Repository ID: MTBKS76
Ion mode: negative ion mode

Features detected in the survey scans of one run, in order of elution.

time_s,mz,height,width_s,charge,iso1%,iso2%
336,564.790,1.5e5,6,-,-,-
336,624.811,1.4e5,7,-,-,-
336,330.880,1.2e5,6,-,-,-
336,760.745,8.8e4,4,-,-,-
336,798.701,6.7e4,6,-,-,-
336,722.789,5.2e4,7,-,-,-
336,476.949,3.8e4,6,-,-,-
336,689.156,3.2e4,8,-,-,-
338,292.924,2.7e5,11,-,-,-
338,194.947,1.9e5,14,-,-,-
338,390.901,1.6e5,10,-,-,-
338,488.878,7.6e4,10,-,-,-
338,672.904,6.1e4,4,-,-,-
338,243.039,5.7e4,5,-,-,-
338,341.016,5.3e4,7,-,-,-
338,586.855,4.6e4,10,-,-,-
338,561.895,4.4e4,5,-,-,-
338,770.882,3.0e4,5,-,-,-
338,365.940,2.8e4,5,-,-,-
339,634.948,8.7e4,7,-,-,-
339,536.970,6.3e4,7,-,-,-
339,601.139,4.7e4,19,-,-,-
339,463.917,4.0e4,5,-,-,-
339,732.925,3.9e4,7,-,-,-
340,230.007,2.2e5,8,-,-,-
340,327.984,1.3e5,8,-,-,-
340,363.045,5.0e4,7,-,-,-
340,351.034,3.7e4,8,-,-,-
340,494.001,3.6e4,5,-,-,-
342,253.057,2.9e4,12,-,-,-
343,312.094,8.1e4,10,-,-,-
343,699.117,4.0e4,11,-,-,-
344,635.040,3.4e5,7,1,14,5
344,375.010,2.4e5,7,-,-,-
344,733.017,8.5e4,5,-,-,-
344,244.023,7.1e4,7,-,-,-
344,770.973,5.9e4,5,-,-,-
344,572.124,3.2e4,8,-,-,-
346,537.063,8.4e5,9,1,14,4
346,672.996,8.6e4,7,-,-,-
346,977.158,8.1e4,6,-,-,-
346,1015.112,4.4e4,15,-,-,-
346,268.532,3.5e4,5,-,-,-
346,326.109,3.4e4,8,-,-,-
347,717.127,7.3e4,16,-,-,-
347,474.146,7.1e4,10,-,-,-
347,575.019,5.7e4,19,-,-,-
347,586.139,4.4e4,8,-,-,-
347,193.035,3.8e4,12,-,-,-
347,307.044,3.8e4,15,-,-,-
347,375.114,3.1e4,9,-,-,-
348,781.202,2.9e6,8,1,27,8
348,439.086,1.8e6,11,1,13,3
348,879.179,5.8e5,9,1,27,10
348,390.602,1.3e5,8,-,-,-
348,219.543,9.0e4,11,-,-,-
348,1221.296,8.8e4,6,1,33,-
348,649.161,8.1e4,11,-,-,-
348,341.109,7.5e4,16,-,-,-
348,488.162,7.4e4,8,-,-,-
348,633.129,6.7e4,11,-,-,-
348,260.404,5.4e4,8,-,-,-
348,830.280,5.1e4,6,-,-,-
348,195.051,4.7e4,8,-,-,-
348,1259.253,3.8e4,8,-,-,-
348,146.363,3.5e4,8,-,-,-
348,816.263,3.5e4,5,-,-,-
348,943.255,3.1e4,6,-,-,-
348,537.167,2.9e4,6,-,-,-
350,377.086,9.7e5,8,1,13,32
350,719.202,8.6e5,8,1,26,27
350,619.149,7.1e5,12,1,20,6
350,1123.319,6.9e5,8,1,39,14
350,535.152,1.1e5,9,1,18,-
350,961.266,1.1e5,8,1,34,-
350,1061.319,1.1e5,8,1,39,54
350,917.136,1.0e5,13,-,-,-
350,799.213,9.4e4,12,-,-,-
350,800.238,8.0e4,6,-,-,-
350,877.268,6.9e4,6,-,-,-
350,855.135,4.8e4,8,-,-,-
350,729.231,4.8e4,12,-,-,-
350,605.194,4.7e4,9,-,-,-
350,188.543,4.4e4,8,-,-,-
350,802.235,4.3e4,6,-,-,-
350,359.602,3.1e4,6,-,-,-
351,215.033,9.6e5,12,1,6,33
351,557.149,2.9e5,9,1,26,28
351,587.160,3.7e4,6,-,-,-
352,395.096,6.0e5,10,1,12,28
352,277.033,4.9e5,17,1,8,-
352,609.189,1.6e5,8,1,19,-
352,245.043,4.9e4,11,-,-,-
352,951.305,3.5e4,5,-,-,-
352,638.184,3.1e4,8,-,-,-
353,457.096,4.1e5,16,1,14,-
353,387.115,1.1e5,20,-,-,-
353,267.072,1.1e5,9,-,-,-
353,447.136,9.1e4,9,-,-,-
353,707.166,6.8e4,8,1,27,-
